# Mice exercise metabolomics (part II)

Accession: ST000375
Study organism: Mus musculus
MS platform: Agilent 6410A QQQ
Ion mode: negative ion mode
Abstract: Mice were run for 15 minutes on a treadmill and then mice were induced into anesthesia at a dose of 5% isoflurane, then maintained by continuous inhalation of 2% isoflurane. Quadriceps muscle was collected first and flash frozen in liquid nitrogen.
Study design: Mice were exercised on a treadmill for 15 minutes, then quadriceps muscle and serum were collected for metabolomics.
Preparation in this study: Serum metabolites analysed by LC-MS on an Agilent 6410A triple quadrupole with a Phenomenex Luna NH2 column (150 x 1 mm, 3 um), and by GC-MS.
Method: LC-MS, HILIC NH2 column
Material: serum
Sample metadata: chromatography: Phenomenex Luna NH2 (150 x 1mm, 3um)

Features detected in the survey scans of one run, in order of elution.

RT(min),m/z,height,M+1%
27.16,160.848,7.5e2,-
27.17,433.300,1.7e3,-
27.17,1146.000,1.2e3,-
27.17,1069.770,8.8e2,-
27.22,248.053,1.2e3,-
27.22,430.979,7.1e2,-
27.24,488.288,1.1e3,-
27.24,581.376,7.0e2,-
27.24,490.289,7.0e2,-
27.26,116.967,8.6e2,-
27.26,394.983,7.8e2,-
27.26,341.040,6.4e2,-
27.27,255.830,1.7e3,-
27.27,661.376,7.5e2,-
27.29,477.267,8.4e2,-
27.29,517.281,8.2e2,-
27.29,380.980,7.2e2,-
27.29,447.275,6.8e2,-
27.31,193.059,1.2e3,-
27.31,195.037,8.5e2,-
27.32,339.040,1.7e3,-
27.32,461.279,1.0e3,-
27.32,192.075,9.4e2,-
27.32,501.277,9.3e2,-
27.34,219.851,1.3e3,-
27.34,199.812,9.8e2,-
27.34,221.849,9.7e2,-
27.34,250.987,9.7e2,-
27.36,261.063,2.1e3,-
27.36,255.827,1.8e3,-
27.36,287.919,1.6e3,-
27.36,297.827,1.0e3,-
27.37,209.070,1.0e3,-
27.37,327.024,9.4e2,-
27.37,494.974,7.9e2,-
27.37,519.274,6.7e2,-
27.39,162.845,9.4e2,-
27.39,192.078,8.5e2,-
27.39,444.980,8.1e2,-
27.41,193.063,1.3e3,-
